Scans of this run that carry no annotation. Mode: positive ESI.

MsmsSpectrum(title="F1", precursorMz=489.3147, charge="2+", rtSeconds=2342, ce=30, mz=[73.0292, 80.0555, 86.8571, 87.0448, 89.0605, 90.0633, 91.5901, 91.5963, 102.0681, 107.0709, 124.0817, 130.4603, 133.0864, 146.0347, 149.1169, 177.1122, 327.2535, 505.3493, 505.4372, 778.1646, 786.5074, 978.1913], intensity=[5.7, 8.6, 4.9, 15.5, 100.0, 5.2, 14.4, 14.4, 17.4, 9.1, 5.9, 4.8, 72.8, 5.1, 9.7, 24.6, 6.5, 5.1, 5.0, 5.4, 5.3, 5.1])

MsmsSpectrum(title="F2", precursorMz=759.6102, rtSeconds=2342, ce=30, mz=[57.0343, 57.0708, 59.0370, 71.0865, 73.0476, 85.1017, 111.1180, 178.8388, 184.0739, 237.1129, 299.0630, 359.0279, 362.9497, 618.5946], intensity=[22.5, 100.0, 12.1, 88.2, 15.7, 62.3, 12.5, 15.6, 34.6, 14.5, 25.6, 20.1, 16.3, 21.7])

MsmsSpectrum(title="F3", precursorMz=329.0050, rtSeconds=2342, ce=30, mz=[76.9148, 90.9773, 98.9848, 112.8957, 122.9248, 132.9413, 159.0421, 174.9926, 176.9895, 184.9697, 227.0168], intensity=[2.1, 3.9, 100.0, 2.6, 3.7, 2.2, 17.5, 9.3, 3.1, 23.5, 9.7])

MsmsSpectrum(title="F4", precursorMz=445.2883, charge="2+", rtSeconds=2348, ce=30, mz=[71.0862, 73.0292, 80.0552, 87.0447, 89.0606, 91.5895, 91.5947, 107.0705, 119.8098, 133.0863, 139.1120, 146.0943, 149.1175, 155.0993, 177.1128, 203.1281, 204.1322, 221.1380, 240.6686, 283.1745, 359.0295, 579.9323], intensity=[7.7, 10.0, 12.7, 23.0, 98.9, 6.8, 15.0, 6.1, 6.0, 100.0, 8.9, 10.8, 10.1, 9.1, 40.4, 50.2, 9.5, 8.5, 6.1, 7.0, 9.2, 6.8])

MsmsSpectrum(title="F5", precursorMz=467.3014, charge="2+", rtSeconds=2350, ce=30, mz=[73.0291, 80.0553, 87.0446, 87.3442, 89.0605, 91.5902, 91.5951, 102.0681, 124.0809, 131.0708, 133.0863, 134.0899, 146.0941, 149.1177, 155.0991, 164.1056, 177.1128, 221.1402, 239.2250, 256.6181, 283.1762, 432.0957], intensity=[6.4, 6.6, 11.1, 3.5, 100.0, 6.2, 4.9, 10.1, 10.4, 4.3, 78.1, 3.9, 5.0, 11.3, 5.7, 4.2, 24.5, 3.9, 3.9, 3.7, 6.4, 3.8])

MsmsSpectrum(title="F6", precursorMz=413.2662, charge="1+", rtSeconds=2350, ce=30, mz=[54.0770, 155.8405, 226.9674, 251.0050, 269.0145, 311.0623, 413.2680], intensity=[13.2, 15.9, 28.9, 72.3, 100.0, 73.7, 20.7])

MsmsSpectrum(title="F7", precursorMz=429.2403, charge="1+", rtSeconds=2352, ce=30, mz=[55.0849, 198.7954, 327.0779, 365.2798], intensity=[59.9, 65.7, 93.3, 100.0])

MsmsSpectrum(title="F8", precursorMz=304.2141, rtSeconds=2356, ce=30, mz=[69.0707, 71.0499, 111.1174, 112.1207, 199.1696], intensity=[27.9, 2.1, 100.0, 7.6, 7.1])

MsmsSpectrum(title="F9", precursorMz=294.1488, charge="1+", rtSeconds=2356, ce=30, mz=[72.9375, 90.9484, 90.9770, 96.9223, 101.0603, 102.9488, 127.0730, 130.9794, 132.9949, 139.0732, 145.9663, 148.9904, 149.0238, 151.0059, 151.0730, 163.9766, 165.9925, 173.0262, 191.0362, 206.0231, 234.9468, 235.1695], intensity=[8.3, 27.0, 11.3, 24.5, 13.8, 7.1, 16.1, 100.0, 16.7, 24.4, 12.4, 50.3, 9.0, 15.7, 10.9, 21.1, 22.8, 11.5, 45.9, 10.0, 11.3, 12.4])

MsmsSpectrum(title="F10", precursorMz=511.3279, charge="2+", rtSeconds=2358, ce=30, mz=[87.0449, 89.0605, 91.5906, 91.5965, 95.5170, 102.0677, 103.6033, 108.8510, 133.0864, 149.1183, 177.1126, 178.6222, 220.3816, 236.4147, 239.4354, 310.6430, 397.5446, 404.6278, 449.0950, 647.0078], intensity=[19.9, 100.0, 21.5, 17.5, 9.3, 10.6, 9.3, 8.7, 73.3, 11.7, 33.6, 9.5, 9.3, 8.8, 9.8, 9.6, 10.0, 10.4, 9.7, 11.5])

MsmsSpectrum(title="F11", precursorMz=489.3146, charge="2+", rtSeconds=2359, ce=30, mz=[73.0291, 80.0551, 87.0446, 89.0605, 91.5933, 122.9253, 124.0812, 131.0705, 133.0864, 134.0895, 149.1172, 177.1126, 221.1394, 377.9491, 600.8292, 610.4185, 650.4698, 785.2673, 813.1679, 845.1241, 848.5763, 897.4454], intensity=[8.9, 6.6, 14.0, 100.0, 27.6, 8.1, 7.7, 7.0, 98.3, 6.2, 11.3, 25.7, 7.7, 6.7, 6.8, 6.7, 6.7, 8.4, 6.6, 7.8, 8.1, 6.5])

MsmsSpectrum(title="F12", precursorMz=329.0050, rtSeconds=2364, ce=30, mz=[90.9773, 98.9847, 112.8960, 159.0423, 160.9185, 174.9926, 176.9892, 184.9695, 227.0171], intensity=[3.5, 100.0, 2.7, 13.6, 2.4, 7.9, 2.6, 15.1, 6.8])

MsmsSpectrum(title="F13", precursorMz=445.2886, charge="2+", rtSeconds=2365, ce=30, mz=[71.0862, 80.0554, 87.0448, 89.0606, 91.5893, 91.5955, 102.0683, 124.0813, 131.4363, 133.0864, 139.1124, 146.0943, 149.1175, 155.0994, 177.1116, 203.1280, 204.1314, 221.1389, 234.9433, 283.1748, 321.8830, 359.0292], intensity=[10.3, 14.1, 9.5, 93.1, 12.7, 20.3, 8.8, 7.6, 6.7, 100.0, 8.8, 6.9, 12.2, 8.4, 28.9, 49.8, 12.9, 6.6, 7.1, 6.8, 6.9, 14.0])

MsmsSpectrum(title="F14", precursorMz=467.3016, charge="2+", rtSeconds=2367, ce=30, mz=[73.0290, 80.0553, 87.0446, 89.0604, 91.5892, 91.5943, 102.0680, 107.0713, 112.8969, 124.0810, 133.0862, 134.0900, 149.1174, 155.0998, 177.1122, 199.1257, 221.0578, 221.1386, 476.9830, 583.1040, 656.9050, 710.5198], intensity=[10.3, 10.2, 17.9, 100.0, 4.6, 8.4, 18.2, 5.9, 5.3, 10.8, 90.8, 4.7, 15.0, 10.2, 29.4, 6.7, 5.1, 5.2, 4.8, 5.2, 5.5, 4.8])

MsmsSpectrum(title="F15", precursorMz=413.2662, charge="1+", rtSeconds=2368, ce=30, mz=[108.0957, 109.9780, 122.9243, 141.1869, 201.9232, 226.9675, 251.0025, 257.9473, 269.0139, 301.1399, 311.0607, 331.6881, 392.2384], intensity=[12.8, 14.1, 15.7, 14.6, 16.3, 20.2, 68.6, 16.8, 100.0, 21.7, 65.4, 15.6, 14.8])

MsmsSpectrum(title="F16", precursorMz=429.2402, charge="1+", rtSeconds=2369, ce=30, mz=[60.6912, 91.5901, 91.5949, 95.7711, 128.5638, 150.5853, 269.2747, 286.8565, 327.0789], intensity=[38.8, 50.1, 86.9, 46.5, 40.9, 44.5, 58.2, 45.9, 100.0])

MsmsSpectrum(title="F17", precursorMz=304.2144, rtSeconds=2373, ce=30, mz=[69.0707, 71.0499, 111.1174, 112.1207, 199.1696], intensity=[28.1, 2.3, 100.0, 7.4, 6.8])

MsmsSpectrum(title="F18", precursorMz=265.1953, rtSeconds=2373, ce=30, mz=[59.0500, 78.9979, 84.9605, 87.0446, 90.9775, 97.0084, 102.9711, 112.8962, 120.9813, 127.0731, 139.0553, 139.0728, 145.0172, 149.0237, 163.0282, 181.0390, 181.1025, 205.0750, 206.0781, 223.0857, 225.1047, 247.1320], intensity=[10.4, 9.8, 100.0, 9.1, 3.6, 59.7, 17.3, 12.7, 4.2, 25.0, 23.6, 28.2, 20.4, 10.4, 58.8, 10.7, 12.2, 30.0, 3.4, 7.1, 4.5, 3.3])

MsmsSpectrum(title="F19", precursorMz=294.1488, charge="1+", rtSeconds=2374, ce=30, mz=[72.9378, 90.9482, 96.9226, 101.0601, 102.9485, 112.8966, 127.0733, 130.9794, 132.9949, 139.0732, 141.0095, 145.9661, 147.9818, 148.9896, 151.0058, 163.9770, 165.9927, 191.0365, 193.9858, 225.8712, 234.9449], intensity=[14.7, 38.3, 49.1, 10.7, 10.1, 13.0, 16.0, 100.0, 22.7, 12.1, 10.2, 17.1, 10.3, 67.8, 20.0, 27.9, 29.7, 47.6, 10.1, 9.5, 15.0])

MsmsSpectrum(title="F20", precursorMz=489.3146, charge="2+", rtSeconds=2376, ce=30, mz=[73.0292, 75.3405, 80.0554, 87.0449, 89.0605, 91.5940, 102.0682, 124.0807, 131.0714, 133.0862, 134.0891, 142.7775, 149.1175, 164.1050, 177.1126, 199.1257, 221.1390, 307.7349, 328.2560, 475.0513, 920.5448, 937.2491], intensity=[5.9, 4.7, 9.3, 12.9, 100.0, 29.1, 11.0, 6.1, 5.2, 78.5, 5.4, 4.8, 12.5, 5.0, 23.0, 5.8, 5.7, 5.2, 5.2, 5.0, 6.4, 7.4])

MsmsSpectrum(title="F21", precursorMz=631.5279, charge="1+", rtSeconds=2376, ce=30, mz=[56.0329, 120.0452, 217.8322, 235.0211, 259.1981, 397.8093, 461.8398, 561.8352, 631.5220], intensity=[21.7, 21.5, 24.4, 25.7, 21.2, 24.3, 25.7, 25.0, 100.0])

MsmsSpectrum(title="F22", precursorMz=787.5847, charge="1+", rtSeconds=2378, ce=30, mz=[89.0075, 101.9760, 184.0739, 196.9449, 200.8954, 444.4337], intensity=[34.7, 36.2, 100.0, 40.5, 38.8, 52.1])

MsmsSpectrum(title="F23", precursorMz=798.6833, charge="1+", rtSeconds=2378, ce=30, mz=[71.0498, 81.0707, 83.0861, 95.0861, 103.0933, 109.1021, 305.2717, 329.2468, 398.9272, 467.3709, 481.3873, 577.5161], intensity=[36.4, 71.0, 76.8, 61.4, 44.2, 94.5, 46.5, 39.6, 51.0, 100.0, 71.7, 95.3])

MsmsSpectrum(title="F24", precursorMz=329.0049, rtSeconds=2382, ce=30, mz=[90.9772, 98.9847, 107.9092, 112.8958, 114.8934, 159.0417, 174.9922, 176.9894, 184.9697, 227.0170], intensity=[3.1, 100.0, 2.1, 2.3, 3.1, 11.9, 6.8, 2.7, 25.4, 9.2])

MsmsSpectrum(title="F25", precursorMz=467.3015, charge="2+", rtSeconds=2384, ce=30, mz=[73.0291, 80.0553, 87.0447, 87.0812, 89.0605, 90.0638, 91.5905, 91.5961, 102.0680, 107.0710, 117.0919, 124.0810, 131.0707, 133.0863, 134.0902, 149.1175, 177.1126, 199.1257, 221.1385, 338.8065, 357.2573, 601.2626], intensity=[11.4, 9.9, 15.2, 4.0, 100.0, 5.0, 6.5, 8.3, 9.5, 4.9, 5.4, 6.7, 5.0, 88.9, 4.4, 13.3, 25.9, 7.1, 8.9, 4.3, 4.3, 5.2])

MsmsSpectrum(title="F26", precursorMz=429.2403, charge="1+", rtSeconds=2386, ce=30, mz=[63.9564, 179.9869, 200.1523, 327.0778], intensity=[38.2, 52.1, 52.5, 100.0])

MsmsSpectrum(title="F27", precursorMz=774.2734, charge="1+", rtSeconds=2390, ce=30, mz=[91.0581, 167.0564, 221.0845, 225.0428, 226.0439, 227.0400, 239.0951, 240.0962, 299.0621, 300.0615, 607.8050], intensity=[15.4, 37.8, 24.9, 63.3, 20.2, 14.1, 100.0, 39.8, 40.1, 18.7, 13.2])

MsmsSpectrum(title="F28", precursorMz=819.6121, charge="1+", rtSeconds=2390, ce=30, mz=[89.9671, 95.0855, 139.9954, 142.8739, 150.9747, 163.9482, 385.6791], intensity=[71.9, 69.4, 81.8, 76.2, 78.6, 100.0, 78.1])

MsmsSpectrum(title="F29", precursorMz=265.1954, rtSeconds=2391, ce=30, mz=[59.0500, 78.9978, 84.9606, 87.0448, 97.0083, 101.0605, 101.0969, 102.9709, 112.8962, 115.0770, 120.9811, 127.0732, 139.0551, 139.0730, 145.0176, 149.0236, 163.0282, 181.0388, 181.1018, 205.0750, 216.7900, 223.0862], intensity=[13.7, 8.3, 100.0, 9.5, 79.3, 6.2, 4.0, 20.0, 13.4, 3.5, 6.0, 34.9, 30.9, 34.7, 25.7, 12.2, 71.1, 9.0, 14.0, 31.4, 3.6, 11.3])

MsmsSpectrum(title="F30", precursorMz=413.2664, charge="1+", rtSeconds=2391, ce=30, mz=[143.9620, 183.9109, 220.1951, 226.9660, 230.9578, 247.7638, 251.0043, 269.0136, 311.0610, 413.2672], intensity=[13.7, 16.1, 13.1, 36.6, 16.6, 15.1, 62.8, 100.0, 75.1, 25.3])

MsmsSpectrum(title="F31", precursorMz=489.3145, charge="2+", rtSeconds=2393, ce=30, mz=[73.0290, 80.0551, 87.0448, 89.0606, 91.5893, 91.5955, 102.0682, 107.0707, 116.7097, 124.0806, 133.0863, 149.1178, 155.0990, 175.0973, 177.1123, 242.5832, 292.6287, 294.6031, 327.2527, 353.9869, 786.6013, 793.1902], intensity=[7.3, 12.8, 14.5, 100.0, 9.4, 17.4, 12.3, 9.5, 4.4, 6.5, 70.3, 10.1, 6.8, 5.5, 22.9, 4.6, 4.8, 4.5, 9.7, 5.4, 5.2, 5.9])

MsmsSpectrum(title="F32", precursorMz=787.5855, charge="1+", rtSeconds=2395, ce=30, mz=[56.9161, 59.9051, 174.0808, 184.0740, 273.0484, 597.8661, 606.2951, 675.8872], intensity=[24.7, 23.8, 28.6, 100.0, 28.3, 30.3, 34.7, 30.0])

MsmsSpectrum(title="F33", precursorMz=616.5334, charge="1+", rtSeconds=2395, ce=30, mz=[50.0768, 112.8967, 130.8787, 411.4477], intensity=[49.2, 100.0, 62.5, 76.1])

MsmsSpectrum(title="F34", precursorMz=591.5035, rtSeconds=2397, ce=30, mz=[55.0187, 56.0219, 57.0708, 73.0293, 74.0328, 89.0064, 90.0097, 91.0022, 109.0126, 115.0220, 116.0254, 117.0176, 118.0211, 143.0166, 144.0202, 145.0121, 146.0156, 161.0270, 163.0231, 203.0741, 204.0773, 205.0707], intensity=[62.3, 8.8, 6.7, 46.2, 6.0, 20.7, 6.7, 21.9, 5.2, 26.9, 11.1, 30.7, 4.0, 86.9, 36.2, 100.0, 11.6, 5.1, 7.4, 7.7, 7.6, 9.5])

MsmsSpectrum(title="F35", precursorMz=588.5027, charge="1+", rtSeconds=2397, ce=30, mz=[55.0188, 57.0709, 73.0293, 89.0064, 115.0219, 143.0165, 144.0200, 161.0270, 203.0741], intensity=[32.3, 2.2, 13.3, 25.9, 26.3, 100.0, 5.5, 8.1, 5.4])

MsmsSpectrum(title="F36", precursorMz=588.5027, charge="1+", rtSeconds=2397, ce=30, mz=[55.0188, 56.0221, 57.0708, 71.0864, 73.0292, 74.0325, 89.0065, 90.0100, 91.0022, 107.0169, 115.0218, 116.0253, 117.0177, 143.0165, 144.0199, 145.0120, 161.0274, 162.0302, 163.0223, 203.0740, 204.0772, 205.0690], intensity=[42.9, 4.7, 3.1, 3.6, 34.2, 3.2, 25.8, 2.4, 8.0, 5.4, 28.8, 6.4, 10.6, 100.0, 26.3, 32.4, 7.4, 2.5, 2.2, 10.8, 3.5, 4.6])

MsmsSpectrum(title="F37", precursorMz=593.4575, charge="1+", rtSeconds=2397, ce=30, mz=[55.0188, 65.9373, 65.9411, 66.0490, 66.0524, 112.8965, 117.0174, 145.0131, 309.3269, 310.3104, 327.3390, 356.2409, 437.8523, 517.4120, 527.5942, 593.4584], intensity=[0.9, 1.6, 4.1, 1.5, 1.4, 0.6, 0.8, 1.0, 2.4, 11.4, 2.2, 0.7, 0.9, 0.8, 0.9, 100.0])

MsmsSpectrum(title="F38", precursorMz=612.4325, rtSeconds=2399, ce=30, mz=[55.9355, 73.9566, 91.0583, 151.0725, 167.9326, 239.0956, 355.0701, 379.8764], intensity=[31.6, 38.0, 100.0, 48.4, 39.9, 45.1, 80.7, 43.9])

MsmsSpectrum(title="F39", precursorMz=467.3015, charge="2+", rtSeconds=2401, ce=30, mz=[73.0291, 80.0553, 87.0449, 89.0606, 91.5904, 91.5965, 102.0683, 107.0710, 109.1017, 109.8985, 124.0813, 131.0706, 133.0865, 134.0897, 149.1177, 155.0995, 168.1075, 177.1126, 199.1260, 221.1396, 283.1750, 737.3328], intensity=[5.8, 4.6, 16.4, 100.0, 9.4, 5.9, 4.9, 6.5, 6.9, 4.4, 5.8, 4.9, 82.7, 5.7, 10.0, 5.3, 5.0, 29.7, 3.9, 8.0, 6.3, 3.9])

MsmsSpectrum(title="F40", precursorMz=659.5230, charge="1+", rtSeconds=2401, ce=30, mz=[57.0709, 83.0866, 94.0874, 106.0659, 225.1038, 251.0046, 314.0487, 355.2856, 377.2641, 564.0081, 577.5201, 659.5199], intensity=[15.7, 17.3, 13.1, 18.9, 13.9, 15.1, 14.9, 26.1, 17.3, 17.7, 39.5, 100.0])

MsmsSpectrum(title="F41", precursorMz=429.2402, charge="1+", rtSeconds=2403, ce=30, mz=[95.0867, 140.9356, 161.0746, 161.0875, 250.9736, 264.9665, 327.0778, 356.1804], intensity=[57.4, 65.8, 74.8, 60.9, 60.5, 63.4, 100.0, 68.4])

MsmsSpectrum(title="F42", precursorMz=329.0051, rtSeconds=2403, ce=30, mz=[98.0686, 98.9848, 100.9890, 159.0418, 174.9927, 184.9697, 227.0169], intensity=[2.2, 100.0, 2.6, 12.7, 8.5, 17.2, 4.8])

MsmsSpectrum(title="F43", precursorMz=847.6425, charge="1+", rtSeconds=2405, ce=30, mz=[94.9494, 164.9056, 397.3120, 480.4285, 606.5452], intensity=[72.9, 73.9, 75.8, 100.0, 92.9])

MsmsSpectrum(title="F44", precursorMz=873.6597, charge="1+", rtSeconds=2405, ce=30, mz=[159.9655, 215.8436, 241.9386, 640.7458], intensity=[100.0, 81.7, 90.0, 96.1])

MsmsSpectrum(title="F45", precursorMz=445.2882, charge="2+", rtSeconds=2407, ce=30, mz=[69.0707, 71.0861, 73.0290, 87.0446, 89.0606, 91.0574, 91.5938, 112.8957, 124.0817, 133.0863, 134.0897, 139.1121, 141.8351, 149.1173, 155.0991, 167.0549, 177.1131, 203.1287, 204.1322, 222.1618, 473.8053, 542.5582], intensity=[5.9, 7.3, 8.5, 8.9, 100.0, 5.8, 22.8, 5.5, 6.3, 83.0, 6.7, 6.9, 5.2, 9.8, 6.8, 7.1, 24.1, 37.7, 10.5, 6.8, 5.3, 5.3])

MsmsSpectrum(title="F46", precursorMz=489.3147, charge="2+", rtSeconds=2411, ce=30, mz=[73.0292, 87.0451, 89.0605, 91.5943, 102.0683, 105.5297, 107.0714, 124.0813, 133.0863, 146.0935, 149.1176, 177.1130, 199.1243, 221.1396, 225.9601, 308.6305, 327.2551, 346.4924, 541.3843, 542.6559, 699.3928, 702.0479], intensity=[8.2, 12.0, 100.0, 24.7, 10.1, 5.0, 6.5, 9.5, 82.6, 5.9, 14.9, 24.1, 5.9, 6.5, 5.2, 5.2, 13.6, 4.9, 5.5, 5.0, 5.0, 5.2])

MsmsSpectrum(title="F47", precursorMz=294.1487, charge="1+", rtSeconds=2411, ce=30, mz=[55.9352, 76.8820, 90.9484, 90.9775, 96.9224, 102.9490, 127.0727, 129.9706, 130.9793, 132.9953, 139.0736, 145.9665, 147.9817, 148.9901, 151.0065, 163.9767, 165.9934, 191.0371, 221.7412, 234.9481, 235.1689, 266.8962], intensity=[10.6, 7.0, 35.2, 10.4, 32.4, 11.6, 10.6, 12.4, 100.0, 30.9, 17.5, 15.9, 12.1, 70.2, 10.2, 13.8, 18.7, 33.1, 8.4, 9.8, 10.2, 8.2])

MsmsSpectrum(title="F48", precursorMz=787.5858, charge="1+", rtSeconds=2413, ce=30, mz=[64.9192, 74.0046, 184.0733, 298.7025, 568.6163], intensity=[39.2, 46.4, 100.0, 48.0, 58.7])

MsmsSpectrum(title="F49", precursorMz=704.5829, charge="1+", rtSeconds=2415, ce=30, mz=[57.0710, 67.0554, 81.0707, 133.1005, 186.0946, 244.9212, 305.7621, 355.7018, 379.2528, 383.3149, 401.3291, 418.8690, 511.7916, 512.9530, 530.0754, 593.5945, 618.3974], intensity=[43.3, 51.8, 55.7, 82.6, 47.1, 50.4, 44.7, 47.2, 48.9, 100.0, 54.2, 59.0, 51.4, 53.2, 49.0, 49.5, 52.9])

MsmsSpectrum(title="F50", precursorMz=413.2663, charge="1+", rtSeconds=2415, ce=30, mz=[60.0886, 173.9017, 226.9684, 251.0033, 269.0143, 311.0598, 413.2653], intensity=[9.7, 13.6, 19.3, 75.4, 100.0, 66.0, 18.0])

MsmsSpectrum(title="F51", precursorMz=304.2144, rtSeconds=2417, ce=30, mz=[69.0707, 71.0499, 111.1174, 112.1206, 199.1696], intensity=[29.7, 2.2, 100.0, 7.9, 6.1])

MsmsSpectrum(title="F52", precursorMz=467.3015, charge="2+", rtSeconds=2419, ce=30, mz=[68.0374, 68.3247, 73.0291, 80.0550, 87.0447, 89.0605, 91.5946, 102.0683, 107.0711, 124.0812, 129.2380, 133.0863, 134.0896, 136.6663, 149.1174, 177.1124, 199.1270, 221.1385, 283.1771, 305.0023, 344.1923, 550.1088], intensity=[3.5, 4.1, 11.3, 4.9, 15.3, 100.0, 14.3, 9.7, 6.1, 7.8, 4.2, 89.8, 4.8, 4.1, 9.9, 28.4, 6.1, 6.3, 8.4, 4.8, 4.4, 6.0])

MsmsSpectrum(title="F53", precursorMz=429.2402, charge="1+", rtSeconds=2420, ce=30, mz=[90.9777, 141.8531, 327.0782, 404.0436], intensity=[44.1, 40.7, 100.0, 50.8])

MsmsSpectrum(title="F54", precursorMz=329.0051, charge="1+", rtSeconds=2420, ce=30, mz=[90.9773, 95.0868, 98.9848, 159.0421, 174.9919, 176.9892, 184.9691, 227.0165], intensity=[2.1, 2.1, 100.0, 17.2, 10.6, 2.8, 15.5, 5.4])

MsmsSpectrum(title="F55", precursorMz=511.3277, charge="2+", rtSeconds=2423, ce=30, mz=[77.9217, 84.1231, 89.0606, 91.5944, 112.6781, 114.7849, 119.1952, 131.0707, 133.0863, 163.0394, 175.0581, 177.1127, 190.3487, 191.3954, 252.1566, 400.0603, 635.9935, 675.2828, 898.4411, 960.6161], intensity=[12.2, 13.3, 100.0, 53.5, 12.7, 12.3, 11.6, 16.4, 94.2, 13.3, 12.4, 42.1, 13.5, 11.7, 13.5, 12.0, 15.1, 15.0, 14.7, 12.7])

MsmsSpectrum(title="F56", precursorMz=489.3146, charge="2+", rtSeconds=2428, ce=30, mz=[69.1770, 73.0293, 80.0552, 81.0297, 86.2708, 87.0446, 89.0606, 91.5925, 102.0683, 107.0710, 108.6658, 124.0812, 133.0863, 134.0900, 149.1177, 176.6668, 177.1129, 199.1266, 221.1395, 327.2534, 372.6221, 494.9670], intensity=[4.2, 6.9, 10.1, 4.1, 4.0, 20.2, 100.0, 22.9, 12.6, 6.1, 3.8, 12.1, 94.8, 6.6, 13.0, 4.8, 32.9, 5.5, 6.9, 8.2, 4.9, 4.6])

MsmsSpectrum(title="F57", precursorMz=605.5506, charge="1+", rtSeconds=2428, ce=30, mz=[57.0708, 69.0709, 71.0860, 81.0706, 83.0861, 85.9369, 95.0862, 109.1022, 290.0601, 605.5447], intensity=[83.8, 51.7, 55.9, 94.2, 59.0, 42.0, 100.0, 46.5, 50.9, 64.3])

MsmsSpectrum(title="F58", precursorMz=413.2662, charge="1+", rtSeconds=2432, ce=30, mz=[99.9947, 111.9525, 183.9138, 192.9624, 197.2500, 210.9719, 214.9827, 226.9682, 251.0033, 269.0144, 311.0612, 413.2660], intensity=[11.3, 11.2, 13.8, 12.1, 15.7, 14.4, 11.9, 27.6, 100.0, 95.0, 64.7, 28.0])

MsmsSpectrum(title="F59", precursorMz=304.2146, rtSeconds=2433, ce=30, mz=[69.0706, 71.0499, 111.1174, 112.1206, 199.1694], intensity=[29.4, 2.1, 100.0, 7.4, 7.0])

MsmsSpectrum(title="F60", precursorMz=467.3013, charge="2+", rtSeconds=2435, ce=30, mz=[73.0293, 80.0551, 82.1380, 87.0446, 89.0605, 91.5901, 91.5959, 92.2095, 93.5604, 102.0681, 107.0708, 115.0760, 124.0810, 131.0700, 133.0862, 146.0942, 149.1180, 155.0994, 177.1121, 199.1245, 323.6201, 370.5105], intensity=[8.3, 8.0, 4.1, 14.1, 100.0, 8.2, 10.1, 3.9, 4.0, 4.3, 8.0, 3.7, 6.8, 7.0, 89.9, 5.2, 11.3, 5.9, 27.1, 5.3, 5.2, 4.8])

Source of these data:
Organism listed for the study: Reticulitermes speratus
Mass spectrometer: Q Exactive
Sample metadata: organism: Reticulitermes speratus; tissue: Soldier midgut content; isolate: SMC_MT548
